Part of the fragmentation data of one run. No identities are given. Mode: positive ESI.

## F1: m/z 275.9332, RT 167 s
| M/Z | Rel. Int. |
| :-: | :-: |
| 110.0701 | 40 |
| 120.0788 | 53 |
| 129.1009 | 91 |
| 130.0865 | 44 |
| 134.0844 | 46 |
| 162.9326 | 52 |
| 196.1290 | 44 |
| 198.9282 | 81 |
| 207.1255 | 41 |
| 216.9435 | 86 |
| 230.9302 | 44 |
| 231.0421 | 49 |
| 234.9535 | 100 |
| 235.9513 | 43 |
| 248.0598 | 46 |
| 262.1924 | 48 |
| 265.9481 | 40 |
| 274.2725 | 55 |

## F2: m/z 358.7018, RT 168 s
| M/Z | Rel. Int. |
| :-: | :-: |
| 113.0764 | 49 |
| 116.0718 | 100 |
| 117.9975 | 51 |
| 129.1032 | 60 |
| 147.1133 | 53 |
| 157.1355 | 54 |
| 159.0736 | 50 |
| 162.1057 | 57 |
| 186.1237 | 54 |
| 198.9468 | 55 |
| 199.1825 | 54 |
| 252.8916 | 51 |
| 278.8448 | 50 |
| 308.9080 | 48 |
| 313.2121 | 49 |
| 315.9744 | 56 |
| 317.2130 | 47 |
| 348.2089 | 57 |

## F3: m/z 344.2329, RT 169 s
| M/Z | Rel. Int. |
| :-: | :-: |
| 120.0786 | 81 |
| 129.1009 | 76 |
| 158.0993 | 47 |
| 182.1267 | 71 |
| 188.0880 | 56 |
| 189.1287 | 44 |
| 227.1196 | 55 |
| 233.1479 | 44 |
| 242.2148 | 50 |
| 248.1224 | 49 |
| 256.0676 | 48 |
| 256.1886 | 44 |
| 260.9154 | 55 |
| 270.7007 | 100 |
| 284.0132 | 45 |
| 301.9007 | 52 |
| 316.1335 | 45 |
| 344.2379 | 46 |

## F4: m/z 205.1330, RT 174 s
| M/Z | Rel. Int. |
| :-: | :-: |
| 104.0635 | 19 |
| 118.0754 | 22 |
| 120.9517 | 26 |
| 124.0958 | 26 |
| 129.9528 | 25 |
| 138.0681 | 25 |
| 139.9605 | 32 |
| 140.9671 | 35 |
| 147.9929 | 26 |
| 150.9155 | 18 |
| 153.0315 | 25 |
| 156.9686 | 19 |
| 162.1034 | 23 |
| 169.0464 | 24 |
| 174.9837 | 100 |
| 176.9913 | 18 |
| 178.9814 | 19 |
| 194.9055 | 25 |

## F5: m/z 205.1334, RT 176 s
| M/Z | Rel. Int. |
| :-: | :-: |
| 81.9503 | 40 |
| 97.0970 | 9 |
| 106.8945 | 18 |
| 120.9516 | 24 |
| 121.9690 | 26 |
| 125.9594 | 40 |
| 130.0616 | 25 |
| 131.9762 | 13 |
| 133.0822 | 48 |
| 138.9622 | 33 |
| 143.9915 | 18 |
| 156.9714 | 35 |
| 161.0894 | 31 |
| 165.9701 | 48 |
| 174.9858 | 100 |
| 177.0134 | 39 |

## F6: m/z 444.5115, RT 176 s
| M/Z | Rel. Int. |
| :-: | :-: |
| 120.0851 | 74 |
| 129.0983 | 61 |
| 136.0886 | 66 |
| 143.0836 | 61 |
| 171.0746 | 73 |
| 199.1769 | 100 |
| 213.1572 | 65 |
| 214.1369 | 64 |
| 215.1339 | 96 |
| 269.2050 | 62 |
| 305.7177 | 74 |
| 306.1213 | 74 |
| 327.1231 | 62 |
| 359.1573 | 69 |
| 387.1341 | 62 |
| 392.1516 | 75 |
| 398.4550 | 72 |
| 421.1005 | 69 |

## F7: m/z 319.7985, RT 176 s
| M/Z | Rel. Int. |
| :-: | :-: |
| 110.0764 | 50 |
| 120.0804 | 84 |
| 121.9273 | 53 |
| 129.1028 | 100 |
| 147.1182 | 50 |
| 159.0737 | 54 |
| 175.1227 | 52 |
| 187.0448 | 63 |
| 192.0448 | 58 |
| 192.1110 | 59 |
| 193.9514 | 67 |
| 197.9662 | 63 |
| 211.1033 | 55 |
| 212.1449 | 49 |
| 241.9364 | 66 |
| 258.9114 | 54 |
| 280.0887 | 64 |
| 301.1203 | 53 |

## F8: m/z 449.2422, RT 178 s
| M/Z | Rel. Int. |
| :-: | :-: |
| 104.0431 | 13 |
| 120.0794 | 33 |
| 129.1016 | 20 |
| 135.0072 | 13 |
| 160.0711 | 13 |
| 175.0989 | 15 |
| 185.1671 | 13 |
| 203.1014 | 100 |
| 219.1473 | 49 |
| 226.0926 | 16 |
| 332.6936 | 13 |
| 341.2332 | 19 |
| 342.1891 | 25 |
| 379.1685 | 20 |
| 406.2585 | 13 |
| 414.8485 | 15 |
| 422.6814 | 13 |
| 431.2127 | 14 |

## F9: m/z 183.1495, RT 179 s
| M/Z | Rel. Int. |
| :-: | :-: |
| 88.9556 | 33 |
| 97.9612 | 33 |
| 97.9950 | 30 |
| 100.9602 | 28 |
| 100.9862 | 28 |
| 103.9660 | 28 |
| 106.9623 | 33 |
| 107.9664 | 41 |
| 115.9646 | 33 |
| 116.9305 | 34 |
| 133.9814 | 100 |
| 134.9396 | 37 |
| 138.9636 | 39 |
| 143.9819 | 31 |
| 145.9528 | 41 |
| 153.9727 | 35 |
| 156.9790 | 35 |
| 175.9870 | 37 |

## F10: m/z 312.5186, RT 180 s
| M/Z | Rel. Int. |
| :-: | :-: |
| 95.0519 | 35 |
| 139.1310 | 36 |
| 183.1447 | 66 |
| 184.1130 | 41 |
| 187.0746 | 35 |
| 211.1176 | 36 |
| 215.0429 | 42 |
| 231.0964 | 35 |
| 231.1227 | 40 |
| 231.8741 | 35 |
| 247.1302 | 37 |
| 251.9057 | 37 |
| 276.1510 | 41 |
| 276.9086 | 100 |
| 282.1057 | 38 |
| 294.9187 | 74 |
| 300.1517 | 38 |
| 306.1524 | 38 |

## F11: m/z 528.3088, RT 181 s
| M/Z | Rel. Int. |
| :-: | :-: |
| 127.0869 | 16 |
| 129.0984 | 19 |
| 155.0816 | 30 |
| 172.0879 | 17 |
| 185.0426 | 16 |
| 205.0810 | 23 |
| 227.1703 | 16 |
| 244.1277 | 17 |
| 266.1038 | 16 |
| 276.1610 | 18 |
| 302.1318 | 100 |
| 303.1434 | 20 |
| 333.6956 | 20 |
| 342.1045 | 17 |
| 366.2061 | 20 |
| 380.2381 | 16 |
| 468.1310 | 19 |
| 510.7998 | 18 |

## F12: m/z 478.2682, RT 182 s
| M/Z | Rel. Int. |
| :-: | :-: |
| 196.0844 | 54 |
| 245.1176 | 50 |
| 253.1177 | 55 |
| 272.1826 | 43 |
| 328.1922 | 100 |
| 341.6815 | 51 |
| 343.6845 | 46 |
| 350.1191 | 55 |
| 353.2074 | 47 |
| 379.2149 | 58 |
| 393.3378 | 42 |
| 395.8467 | 52 |
| 409.6691 | 45 |
| 417.8495 | 46 |
| 434.6603 | 52 |
| 455.2929 | 42 |
| 475.2672 | 54 |
| 478.2681 | 83 |

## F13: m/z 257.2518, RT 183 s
| M/Z | Rel. Int. |
| :-: | :-: |
| 140.9222 | 42 |
| 140.9836 | 40 |
| 141.0450 | 40 |
| 142.9838 | 46 |
| 152.9847 | 40 |
| 164.0795 | 57 |
| 167.9207 | 50 |
| 173.9298 | 44 |
| 178.1282 | 47 |
| 183.9082 | 46 |
| 187.0693 | 44 |
| 199.9188 | 51 |
| 212.9221 | 58 |
| 218.9392 | 51 |
| 221.0579 | 44 |
| 235.9292 | 40 |
| 236.9482 | 100 |
| 252.9463 | 43 |

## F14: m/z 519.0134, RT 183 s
| M/Z | Rel. Int. |
| :-: | :-: |
| 141.1371 | 52 |
| 169.0981 | 78 |
| 173.1412 | 57 |
| 175.0885 | 52 |
| 199.1462 | 61 |
| 199.1793 | 52 |
| 235.0715 | 63 |
| 346.1635 | 65 |
| 359.2026 | 53 |
| 384.1775 | 76 |
| 409.8708 | 58 |
| 418.3461 | 59 |
| 424.4706 | 100 |
| 445.7315 | 52 |
| 451.4987 | 54 |
| 458.0987 | 52 |
| 480.4792 | 60 |
| 507.5107 | 57 |

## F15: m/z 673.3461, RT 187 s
| M/Z | Rel. Int. |
| :-: | :-: |
| 101.1141 | 58 |
| 195.0830 | 45 |
| 217.1142 | 100 |
| 217.7463 | 48 |
| 244.1438 | 47 |
| 268.1614 | 41 |
| 285.1673 | 42 |
| 300.1958 | 46 |
| 314.1313 | 54 |
| 342.2148 | 41 |
| 388.1990 | 41 |
| 396.7493 | 48 |
| 422.1538 | 42 |
| 450.3493 | 42 |
| 456.4479 | 45 |
| 482.4834 | 41 |
| 490.7010 | 57 |
| 537.3015 | 47 |

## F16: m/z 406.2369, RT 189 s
| M/Z | Rel. Int. |
| :-: | :-: |
| 110.0701 | 39 |
| 120.0785 | 34 |
| 129.1046 | 100 |
| 147.0867 | 38 |
| 168.1010 | 41 |
| 204.9129 | 40 |
| 237.1157 | 34 |
| 240.1267 | 34 |
| 254.1646 | 38 |
| 275.0878 | 39 |
| 279.8885 | 34 |
| 299.8823 | 39 |
| 300.9441 | 58 |
| 309.8944 | 42 |
| 316.1263 | 36 |
| 328.8916 | 37 |
| 334.9829 | 38 |
| 371.8723 | 42 |

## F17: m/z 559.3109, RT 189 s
| M/Z | Rel. Int. |
| :-: | :-: |
| 123.9340 | 39 |
| 129.0993 | 43 |
| 147.0787 | 45 |
| 175.1041 | 42 |
| 201.0958 | 42 |
| 245.1111 | 100 |
| 245.1148 | 91 |
| 245.1550 | 49 |
| 273.1811 | 44 |
| 283.1456 | 38 |
| 292.1623 | 46 |
| 313.1099 | 41 |
| 328.1705 | 38 |
| 330.1404 | 43 |
| 419.3185 | 55 |
| 442.4993 | 49 |
| 447.2440 | 44 |
| 471.7338 | 43 |

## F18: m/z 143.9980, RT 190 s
| M/Z | Rel. Int. |
| :-: | :-: |
| 93.0536 | 23 |
| 97.9926 | 37 |
| 104.0085 | 38 |
| 124.9724 | 40 |
| 133.9807 | 100 |
| 134.9386 | 53 |

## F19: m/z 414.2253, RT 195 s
| M/Z | Rel. Int. |
| :-: | :-: |
| 105.1130 | 53 |
| 131.0844 | 51 |
| 139.0255 | 43 |
| 153.1520 | 56 |
| 165.0669 | 51 |
| 184.0700 | 100 |
| 235.9841 | 49 |
| 260.0296 | 44 |
| 268.0608 | 46 |
| 301.1376 | 44 |
| 304.1236 | 48 |
| 318.8910 | 44 |
| 332.3855 | 48 |
| 348.1942 | 50 |
| 352.8714 | 51 |
| 358.1892 | 45 |
| 366.8651 | 50 |
| 384.1930 | 47 |

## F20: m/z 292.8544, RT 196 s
| M/Z | Rel. Int. |
| :-: | :-: |
| 113.1019 | 51 |
| 120.0852 | 50 |
| 149.0278 | 49 |
| 152.9513 | 80 |
| 156.1498 | 49 |
| 186.0641 | 60 |
| 195.1221 | 45 |
| 228.2373 | 63 |
| 229.9913 | 45 |
| 232.1561 | 47 |
| 236.0055 | 45 |
| 242.9057 | 50 |
| 242.9336 | 72 |
| 247.0867 | 67 |
| 249.1844 | 51 |
| 257.9689 | 100 |
| 276.9120 | 51 |
| 282.0526 | 55 |

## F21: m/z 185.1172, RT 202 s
| M/Z | Rel. Int. |
| :-: | :-: |
| 97.9886 | 56 |
| 104.9599 | 25 |
| 111.9602 | 25 |
| 115.9668 | 85 |
| 120.9506 | 27 |
| 124.9722 | 100 |
| 133.9818 | 65 |
| 134.0681 | 30 |
| 134.9424 | 27 |
| 135.9771 | 40 |
| 138.9701 | 31 |
| 143.9804 | 26 |
| 152.9475 | 24 |
| 153.9700 | 28 |
| 154.9068 | 25 |
| 172.9682 | 29 |
| 174.9840 | 44 |
| 176.9794 | 27 |

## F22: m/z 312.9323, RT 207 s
| M/Z | Rel. Int. |
| :-: | :-: |
| 102.0562 | 28 |
| 107.9745 | 36 |
| 114.8533 | 25 |
| 125.0078 | 25 |
| 144.0007 | 25 |
| 165.0358 | 24 |
| 234.9275 | 36 |
| 245.8838 | 24 |
| 249.1193 | 30 |
| 254.9178 | 31 |
| 258.8947 | 87 |
| 261.0081 | 37 |
| 276.9072 | 100 |
| 277.9098 | 41 |
| 290.9698 | 33 |
| 294.9186 | 59 |
| 296.9124 | 25 |
| 300.8953 | 28 |

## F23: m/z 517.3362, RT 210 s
| M/Z | Rel. Int. |
| :-: | :-: |
| 121.0853 | 19 |
| 143.1192 | 18 |
| 155.0777 | 16 |
| 155.1198 | 17 |
| 175.1172 | 15 |
| 187.0881 | 15 |
| 199.1374 | 18 |
| 201.1493 | 17 |
| 215.1184 | 100 |
| 226.1522 | 16 |
| 234.1237 | 15 |
| 271.1204 | 17 |
| 286.1917 | 79 |
| 287.1930 | 19 |
| 290.9124 | 15 |
| 295.1718 | 21 |
| 376.8557 | 17 |
| 411.7649 | 17 |

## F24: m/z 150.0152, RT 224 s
| M/Z | Rel. Int. |
| :-: | :-: |
| 102.0141 | 30 |
| 107.0467 | 30 |
| 110.0701 | 23 |
| 116.9328 | 48 |
| 122.0217 | 42 |
| 128.9908 | 40 |
| 134.9447 | 100 |
| 136.9344 | 25 |
| 146.0152 | 37 |

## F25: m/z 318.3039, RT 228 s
| M/Z | Rel. Int. |
| :-: | :-: |
| 102.0914 | 39 |
| 107.0837 | 30 |
| 120.0785 | 85 |
| 133.1027 | 37 |
| 137.0438 | 40 |
| 152.9523 | 35 |
| 162.9365 | 72 |
| 167.0068 | 41 |
| 169.0176 | 42 |
| 171.0744 | 45 |
| 203.0551 | 59 |
| 207.1425 | 49 |
| 212.9160 | 39 |
| 241.1324 | 50 |
| 256.2584 | 100 |
| 257.2686 | 31 |
| 269.9198 | 34 |
| 302.8966 | 41 |

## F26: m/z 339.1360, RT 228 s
| M/Z | Rel. Int. |
| :-: | :-: |
| 129.1037 | 42 |
| 171.0718 | 52 |
| 191.0564 | 42 |
| 194.9135 | 42 |
| 199.0364 | 42 |
| 216.0765 | 97 |
| 217.0805 | 38 |
| 254.8721 | 42 |
| 257.8689 | 49 |
| 259.0776 | 41 |
| 260.9135 | 42 |
| 262.0883 | 79 |
| 268.0702 | 47 |
| 269.0742 | 59 |
| 269.9100 | 49 |
| 271.1171 | 40 |
| 290.0785 | 100 |
| 313.2014 | 48 |

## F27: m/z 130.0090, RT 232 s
| M/Z | Rel. Int. |
| :-: | :-: |
| 50.9938 | 75 |
| 116.9271 | 100 |
| 118.9261 | 95 |

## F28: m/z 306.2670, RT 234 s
| M/Z | Rel. Int. |
| :-: | :-: |
| 95.0868 | 22 |
| 132.1048 | 28 |
| 150.9813 | 25 |
| 167.0094 | 20 |
| 182.1897 | 27 |
| 190.9245 | 22 |
| 194.9164 | 22 |
| 200.1996 | 80 |
| 205.8422 | 24 |
| 210.0612 | 19 |
| 229.9127 | 22 |
| 230.8485 | 20 |
| 244.2266 | 100 |
| 245.2344 | 25 |
| 248.9125 | 20 |
| 260.9122 | 20 |
| 269.9181 | 28 |
| 283.9260 | 19 |

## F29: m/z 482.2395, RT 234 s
| M/Z | Rel. Int. |
| :-: | :-: |
| 104.1039 | 50 |
| 211.1263 | 42 |
| 215.1362 | 49 |
| 240.1421 | 43 |
| 271.9202 | 56 |
| 354.9178 | 43 |
| 368.9020 | 46 |
| 372.7896 | 41 |
| 374.1772 | 50 |
| 382.0787 | 54 |
| 388.9008 | 43 |
| 394.1785 | 100 |
| 395.1861 | 54 |
| 441.4916 | 51 |
| 442.3279 | 43 |
| 455.1232 | 49 |
| 464.8876 | 52 |
| 478.1463 | 51 |

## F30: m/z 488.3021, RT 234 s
| M/Z | Rel. Int. |
| :-: | :-: |
| 113.0531 | 34 |
| 129.1061 | 41 |
| 230.1510 | 39 |
| 231.1176 | 32 |
| 279.9185 | 33 |
| 301.8523 | 39 |
| 304.8488 | 37 |
| 336.9151 | 33 |
| 341.1744 | 38 |
| 350.8825 | 33 |
| 377.7020 | 36 |
| 413.2801 | 33 |
| 428.8488 | 89 |
| 429.8480 | 44 |
| 446.8656 | 43 |
| 464.8661 | 34 |
| 470.2773 | 49 |
| 488.2984 | 100 |

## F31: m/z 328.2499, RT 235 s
| M/Z | Rel. Int. |
| :-: | :-: |
| 120.0806 | 72 |
| 130.0637 | 84 |
| 169.0021 | 63 |
| 172.9028 | 79 |
| 176.9457 | 88 |
| 194.1174 | 81 |
| 213.0814 | 67 |
| 229.1321 | 63 |
| 244.0909 | 86 |
| 248.9124 | 74 |
| 251.1138 | 88 |
| 252.9136 | 75 |
| 258.0446 | 77 |
| 261.9829 | 70 |
| 263.9052 | 100 |
| 272.1103 | 93 |
| 277.0341 | 70 |
| 294.9019 | 82 |

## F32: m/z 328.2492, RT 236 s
| M/Z | Rel. Int. |
| :-: | :-: |
| 123.1227 | 28 |
| 127.1631 | 20 |
| 143.1169 | 20 |
| 144.9142 | 20 |
| 158.9332 | 22 |
| 176.8958 | 22 |
| 181.9899 | 22 |
| 197.0744 | 21 |
| 197.8682 | 21 |
| 224.8949 | 19 |
| 230.9242 | 24 |
| 231.1781 | 18 |
| 251.9152 | 23 |
| 260.9090 | 21 |
| 269.9240 | 20 |
| 283.8993 | 22 |
| 292.9108 | 27 |
| 328.2448 | 100 |

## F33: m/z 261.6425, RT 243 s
| M/Z | Rel. Int. |
| :-: | :-: |
| 123.0456 | 43 |
| 134.9657 | 36 |
| 142.9838 | 37 |
| 143.9952 | 36 |
| 172.9371 | 39 |
| 200.2008 | 39 |
| 200.9493 | 49 |
| 200.9888 | 40 |
| 201.1185 | 42 |
| 216.9401 | 40 |
| 231.9288 | 52 |
| 235.9657 | 37 |
| 236.9322 | 37 |
| 236.9528 | 73 |
| 239.0801 | 39 |
| 244.9384 | 100 |
| 245.9343 | 37 |
| 254.1490 | 44 |

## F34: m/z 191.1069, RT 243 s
| M/Z | Rel. Int. |
| :-: | :-: |
| 45.9955 | 32 |
| 95.9753 | 48 |
| 105.0681 | 50 |
| 114.9837 | 39 |
| 121.9647 | 41 |
| 126.0219 | 41 |
| 128.0619 | 41 |
| 131.9603 | 40 |
| 134.9442 | 100 |
| 135.0535 | 73 |
| 136.9648 | 61 |
| 145.9529 | 47 |
| 148.0194 | 43 |
| 151.9777 | 45 |
| 174.9595 | 35 |
| 174.9806 | 35 |
| 175.9660 | 42 |
| 183.9081 | 34 |

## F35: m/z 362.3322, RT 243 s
| M/Z | Rel. Int. |
| :-: | :-: |
| 206.9253 | 47 |
| 218.8750 | 54 |
| 229.0000 | 44 |
| 232.0742 | 39 |
| 232.1076 | 43 |
| 248.9033 | 45 |
| 254.0190 | 50 |
| 267.9012 | 45 |
| 280.8672 | 46 |
| 294.9160 | 58 |
| 295.8594 | 48 |
| 295.9347 | 49 |
| 300.2804 | 100 |
| 300.3028 | 75 |
| 301.1140 | 44 |
| 301.2895 | 69 |
| 318.8980 | 39 |
| 330.3796 | 43 |

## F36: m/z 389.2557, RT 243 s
| M/Z | Rel. Int. |
| :-: | :-: |
| 149.0269 | 81 |
| 150.0215 | 71 |
| 180.1059 | 93 |
| 188.1372 | 86 |
| 196.0539 | 98 |
| 224.9368 | 75 |
| 252.8696 | 75 |
| 270.9145 | 78 |
| 275.0484 | 95 |
| 279.8922 | 93 |
| 302.8752 | 85 |
| 311.8761 | 68 |
| 328.0771 | 78 |
| 329.1263 | 69 |
| 335.1617 | 71 |
| 355.8854 | 81 |
| 369.8809 | 100 |
| 374.9127 | 71 |

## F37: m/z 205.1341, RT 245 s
| M/Z | Rel. Int. |
| :-: | :-: |
| 104.9600 | 38 |
| 105.0680 | 29 |
| 106.9520 | 31 |
| 116.9283 | 54 |
| 116.9627 | 40 |
| 119.9826 | 10 |
| 120.9825 | 48 |
| 133.9830 | 46 |
| 138.9597 | 15 |
| 156.9718 | 100 |
| 160.9126 | 18 |
| 166.9323 | 45 |
| 171.1785 | 7 |
| 172.9971 | 16 |
| 174.9647 | 34 |
| 174.9831 | 8 |
| 184.9722 | 40 |

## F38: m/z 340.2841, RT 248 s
| M/Z | Rel. Int. |
| :-: | :-: |
| 98.9775 | 29 |
| 131.0022 | 20 |
| 132.9650 | 20 |
| 216.0765 | 23 |
| 216.9780 | 26 |
| 222.1027 | 20 |
| 224.9097 | 23 |
| 234.8577 | 23 |
| 241.8588 | 22 |
| 242.9364 | 20 |
| 244.0722 | 78 |
| 245.1051 | 20 |
| 245.8654 | 23 |
| 258.9016 | 25 |
| 262.0892 | 59 |
| 277.9055 | 21 |
| 290.0798 | 100 |
| 324.0078 | 28 |

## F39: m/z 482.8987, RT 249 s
| M/Z | Rel. Int. |
| :-: | :-: |
| 45.9092 | 54 |
| 129.1015 | 46 |
| 171.1134 | 55 |
| 188.1070 | 61 |
| 219.0984 | 51 |
| 243.1534 | 47 |
| 253.0939 | 70 |
| 294.1953 | 45 |
| 369.1540 | 63 |
| 371.8799 | 63 |
| 372.9085 | 56 |
| 390.8604 | 54 |
| 412.3100 | 100 |
| 417.3413 | 47 |
| 433.7442 | 53 |
| 447.6604 | 78 |
| 448.2961 | 53 |
| 453.1478 | 49 |

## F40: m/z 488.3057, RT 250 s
| M/Z | Rel. Int. |
| :-: | :-: |
| 174.0527 | 68 |
| 212.2227 | 62 |
| 239.9353 | 59 |
| 249.0628 | 68 |
| 257.9197 | 65 |
| 329.1725 | 55 |
| 330.3861 | 53 |
| 337.3529 | 52 |
| 338.1644 | 57 |
| 350.8822 | 53 |
| 358.1433 | 52 |
| 396.8321 | 56 |
| 406.8674 | 57 |
| 411.7968 | 57 |
| 413.2659 | 100 |
| 428.8507 | 60 |
| 446.8488 | 63 |
| 464.8243 | 52 |

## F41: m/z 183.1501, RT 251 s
| M/Z | Rel. Int. |
| :-: | :-: |
| 97.9689 | 24 |
| 106.9633 | 100 |
| 115.9688 | 24 |
| 118.9390 | 38 |
| 120.9605 | 37 |
| 124.9723 | 64 |
| 127.9402 | 37 |
| 128.0595 | 30 |
| 128.9365 | 23 |
| 129.0653 | 35 |
| 133.9783 | 46 |
| 134.9436 | 32 |
| 140.9762 | 23 |
| 142.9859 | 27 |
| 154.9538 | 35 |
| 163.9671 | 26 |
| 172.9472 | 22 |
| 172.9745 | 41 |

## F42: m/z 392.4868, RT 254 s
| M/Z | Rel. Int. |
| :-: | :-: |
| 189.0573 | 26 |
| 194.9411 | 32 |
| 194.9863 | 28 |
| 195.1383 | 26 |
| 195.9826 | 27 |
| 196.9829 | 31 |
| 197.9610 | 24 |
| 225.9816 | 25 |
| 231.0145 | 100 |
| 232.9290 | 26 |
| 277.9351 | 31 |
| 280.8776 | 44 |
| 284.3011 | 28 |
| 305.8511 | 25 |
| 328.3159 | 33 |
| 333.9011 | 27 |
| 376.9309 | 29 |
| 389.9601 | 26 |

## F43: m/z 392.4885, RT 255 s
| M/Z | Rel. Int. |
| :-: | :-: |
| 134.9424 | 18 |
| 193.1265 | 18 |
| 196.9804 | 18 |
| 216.0005 | 18 |
| 230.0146 | 80 |
| 231.0145 | 100 |
| 232.0144 | 38 |
| 276.8862 | 31 |
| 278.8812 | 17 |
| 280.8767 | 26 |
| 281.8751 | 18 |
| 323.9428 | 45 |
| 325.9406 | 24 |
| 326.9429 | 45 |
| 329.3821 | 25 |
| 330.9181 | 18 |
| 354.8838 | 32 |
| 390.3505 | 27 |

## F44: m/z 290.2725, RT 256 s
| M/Z | Rel. Int. |
| :-: | :-: |
| 102.0902 | 45 |
| 117.0703 | 39 |
| 147.9830 | 44 |
| 162.0981 | 59 |
| 173.0128 | 42 |
| 184.2081 | 39 |
| 205.0497 | 40 |
| 210.8808 | 46 |
| 221.9280 | 44 |
| 223.1564 | 39 |
| 228.2302 | 100 |
| 228.9246 | 41 |
| 230.9282 | 70 |
| 234.9524 | 53 |
| 249.1951 | 46 |
| 249.8958 | 61 |
| 260.9186 | 42 |
| 269.9200 | 79 |

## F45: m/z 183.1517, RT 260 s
| M/Z | Rel. Int. |
| :-: | :-: |
| 88.9539 | 38 |
| 95.0867 | 48 |
| 104.9294 | 35 |
| 106.9612 | 48 |
| 115.9667 | 40 |
| 120.9518 | 45 |
| 124.9723 | 73 |
| 133.9795 | 41 |
| 138.9593 | 32 |
| 142.9850 | 100 |
| 152.9451 | 47 |
| 154.9539 | 45 |
| 158.9631 | 41 |
| 160.9756 | 35 |
| 163.9645 | 52 |
| 170.9651 | 38 |
| 172.9682 | 38 |
| 174.9836 | 72 |

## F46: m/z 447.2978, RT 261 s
| M/Z | Rel. Int. |
| :-: | :-: |
| 145.0984 | 21 |
| 156.1719 | 14 |
| 227.1523 | 18 |
| 238.9198 | 20 |
| 244.9212 | 20 |
| 246.2241 | 15 |
| 254.8689 | 16 |
| 263.8889 | 16 |
| 293.3531 | 14 |
| 293.9326 | 13 |
| 297.0541 | 16 |
| 300.9335 | 23 |
| 316.8832 | 16 |
| 318.9685 | 16 |
| 322.8879 | 15 |
| 341.2255 | 16 |
| 360.8624 | 18 |
| 447.2920 | 100 |

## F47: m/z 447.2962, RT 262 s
| M/Z | Rel. Int. |
| :-: | :-: |
| 108.0801 | 65 |
| 124.9991 | 71 |
| 224.9128 | 92 |
| 280.1016 | 79 |
| 288.8300 | 76 |
| 293.0401 | 97 |
| 325.0900 | 73 |
| 329.1152 | 71 |
| 330.8929 | 68 |
| 331.4069 | 75 |
| 359.8509 | 70 |
| 360.8665 | 100 |
| 367.8979 | 67 |
| 403.8526 | 78 |
| 404.8484 | 65 |
| 405.3529 | 73 |
| 417.2927 | 71 |
| 423.2171 | 78 |

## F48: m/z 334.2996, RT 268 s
| M/Z | Rel. Int. |
| :-: | :-: |
| 104.0796 | 59 |
| 151.0742 | 64 |
| 158.0368 | 54 |
| 174.0032 | 48 |
| 175.8947 | 58 |
| 197.9465 | 63 |
| 203.0099 | 49 |
| 203.0439 | 46 |
| 219.0750 | 47 |
| 228.2326 | 44 |
| 240.9597 | 51 |
| 251.9153 | 52 |
| 269.9171 | 63 |
| 272.2585 | 100 |
| 274.8571 | 47 |
| 276.8987 | 44 |
| 312.9482 | 56 |
| 331.2188 | 49 |

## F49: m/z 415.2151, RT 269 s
| M/Z | Rel. Int. |
| :-: | :-: |
| 72.0458 | 41 |
| 91.0576 | 48 |
| 119.0831 | 100 |
| 140.9622 | 38 |
| 160.9758 | 42 |
| 179.9858 | 40 |
| 214.1601 | 42 |
| 256.8608 | 36 |
| 260.9444 | 43 |
| 272.1204 | 38 |
| 291.1129 | 35 |
| 291.1400 | 39 |
| 317.7056 | 41 |
| 321.8813 | 36 |
| 337.8651 | 34 |
| 341.8582 | 40 |
| 353.8733 | 34 |
| 388.3403 | 39 |

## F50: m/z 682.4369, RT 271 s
| M/Z | Rel. Int. |
| :-: | :-: |
| 74.0157 | 9 |
| 182.1348 | 9 |
| 187.1019 | 9 |
| 246.0902 | 11 |
| 279.7323 | 9 |
| 296.2734 | 9 |
| 409.4761 | 10 |
| 437.1911 | 100 |
| 438.1939 | 35 |
| 439.1971 | 15 |
| 470.2552 | 9 |
| 520.4969 | 11 |
| 542.9969 | 10 |
| 543.4883 | 9 |
| 576.7459 | 12 |
| 679.4554 | 10 |
| 679.4953 | 9 |
| 680.5335 | 11 |

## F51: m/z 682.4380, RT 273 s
| M/Z | Rel. Int. |
| :-: | :-: |
| 159.0812 | 26 |
| 229.1082 | 31 |
| 258.0096 | 24 |
| 268.2202 | 38 |
| 297.0990 | 23 |
| 368.2262 | 31 |
| 422.5015 | 27 |
| 430.2224 | 29 |
| 436.8609 | 36 |
| 437.1888 | 100 |
| 438.1901 | 25 |
| 461.4333 | 34 |
| 476.3345 | 25 |
| 492.8095 | 24 |
| 509.7800 | 32 |
| 540.7559 | 25 |
| 551.7777 | 23 |
| 576.9655 | 28 |

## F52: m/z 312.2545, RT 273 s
| M/Z | Rel. Int. |
| :-: | :-: |
| 136.8761 | 40 |
| 140.9643 | 55 |
| 143.9937 | 47 |
| 165.0384 | 45 |
| 195.0855 | 49 |
| 204.9212 | 40 |
| 206.8791 | 40 |
| 214.9206 | 43 |
| 244.9243 | 48 |
| 258.8987 | 59 |
| 263.8727 | 45 |
| 269.9229 | 46 |
| 274.9159 | 41 |
| 276.9047 | 100 |
| 290.9088 | 43 |
| 294.8744 | 46 |
| 294.9189 | 51 |
| 296.9110 | 45 |

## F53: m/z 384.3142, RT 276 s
| M/Z | Rel. Int. |
| :-: | :-: |
| 97.1007 | 53 |
| 107.0856 | 88 |
| 119.0822 | 57 |
| 224.9124 | 66 |
| 241.1908 | 74 |
| 278.0478 | 59 |
| 300.9747 | 56 |
| 301.1542 | 65 |
| 312.0229 | 100 |
| 321.2922 | 59 |
| 321.8629 | 96 |
| 323.3883 | 56 |
| 331.2218 | 78 |
| 331.9026 | 76 |
| 340.0433 | 68 |
| 348.9993 | 75 |
| 360.2391 | 57 |
| 371.1357 | 75 |

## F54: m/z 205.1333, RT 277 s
| M/Z | Rel. Int. |
| :-: | :-: |
| 73.0198 | 41 |
| 105.0701 | 25 |
| 120.9497 | 30 |
| 123.0764 | 16 |
| 125.9884 | 39 |
| 138.9645 | 100 |
| 155.0779 | 30 |
| 155.9931 | 18 |
| 157.0058 | 27 |
| 168.9247 | 21 |

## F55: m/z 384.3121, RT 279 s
| M/Z | Rel. Int. |
| :-: | :-: |
| 76.0764 | 41 |
| 128.1024 | 47 |
| 151.1084 | 49 |
| 192.0943 | 40 |
| 222.8891 | 31 |
| 241.9301 | 43 |
| 250.8714 | 31 |
| 259.9493 | 31 |
| 263.1143 | 40 |
| 269.0939 | 31 |
| 300.0478 | 33 |
| 300.1374 | 35 |
| 308.9126 | 33 |
| 318.8607 | 40 |
| 320.2953 | 34 |
| 331.2224 | 36 |
| 346.8944 | 34 |
| 384.3089 | 100 |

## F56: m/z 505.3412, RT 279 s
| M/Z | Rel. Int. |
| :-: | :-: |
| 135.0811 | 6 |
| 193.0050 | 6 |
| 224.0157 | 6 |
| 275.1282 | 6 |
| 279.9750 | 6 |
| 296.2458 | 7 |
| 320.8791 | 8 |
| 359.7112 | 7 |
| 360.8777 | 6 |
| 376.1649 | 7 |
| 381.9891 | 10 |
| 398.8517 | 9 |
| 426.3365 | 9 |
| 428.8865 | 6 |
| 446.8645 | 6 |
| 502.3033 | 7 |
| 503.3175 | 6 |
| 505.3353 | 100 |

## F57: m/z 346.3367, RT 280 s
| M/Z | Rel. Int. |
| :-: | :-: |
| 95.0868 | 27 |
| 102.0887 | 35 |
| 117.0573 | 24 |
| 131.9944 | 41 |
| 147.0818 | 23 |
| 187.0908 | 27 |
| 192.0777 | 23 |
| 198.0751 | 26 |
| 235.8555 | 23 |
| 243.8735 | 23 |
| 271.0876 | 23 |
| 284.2948 | 100 |
| 284.3483 | 28 |
| 285.2930 | 37 |
| 290.1361 | 25 |
| 300.8842 | 23 |
| 304.7410 | 26 |
| 328.3211 | 36 |

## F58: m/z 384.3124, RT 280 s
| M/Z | Rel. Int. |
| :-: | :-: |
| 112.1224 | 74 |
| 156.0800 | 100 |
| 178.0562 | 67 |
| 183.0888 | 95 |
| 225.0768 | 70 |
| 230.9300 | 75 |
| 241.1015 | 75 |
| 246.8769 | 72 |
| 260.9281 | 67 |
| 262.9335 | 77 |
| 263.1464 | 77 |
| 269.0121 | 79 |
| 271.9168 | 90 |
| 319.3880 | 92 |
| 349.2276 | 67 |
| 357.2295 | 70 |
| 363.2279 | 69 |
| 373.8847 | 67 |

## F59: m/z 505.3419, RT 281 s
| M/Z | Rel. Int. |
| :-: | :-: |
| 226.1075 | 78 |
| 250.1756 | 80 |
| 255.1645 | 86 |
| 263.1078 | 80 |
| 292.1692 | 75 |
| 308.7996 | 73 |
| 312.2448 | 88 |
| 351.8780 | 100 |
| 367.9209 | 73 |
| 370.3742 | 75 |
| 395.2494 | 76 |
| 408.8121 | 73 |
| 450.5057 | 85 |
| 460.2122 | 83 |
| 480.2624 | 76 |
| 486.2350 | 78 |
| 486.2657 | 85 |
| 492.0018 | 78 |

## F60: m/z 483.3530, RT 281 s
| M/Z | Rel. Int. |
| :-: | :-: |
| 133.0959 | 30 |
| 157.1030 | 27 |
| 169.1005 | 30 |
| 175.1042 | 40 |
| 175.1373 | 29 |
| 201.1269 | 28 |
| 210.1160 | 33 |
| 227.1402 | 28 |
| 238.1367 | 37 |
| 254.0696 | 34 |
| 269.1069 | 31 |
| 318.9902 | 36 |
| 319.2397 | 28 |
| 337.2449 | 45 |
| 388.4695 | 27 |
| 412.2861 | 100 |
| 413.2910 | 36 |
| 413.3246 | 33 |

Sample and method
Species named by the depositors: Bryozoan and Tunicates
MS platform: maXis
Study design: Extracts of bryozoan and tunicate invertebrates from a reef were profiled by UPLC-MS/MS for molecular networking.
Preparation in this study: Invertebrate extracts analysed by UPLC-MS/MS on a maXis instrument.
This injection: material: invertebrate extract (bryozoan or tunicate); method: UPLC-MS/MS, maXis
Data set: Moorea Reef Invertebrate Interactions UPLC MS/MS
Keywords: SILAC, Yeast
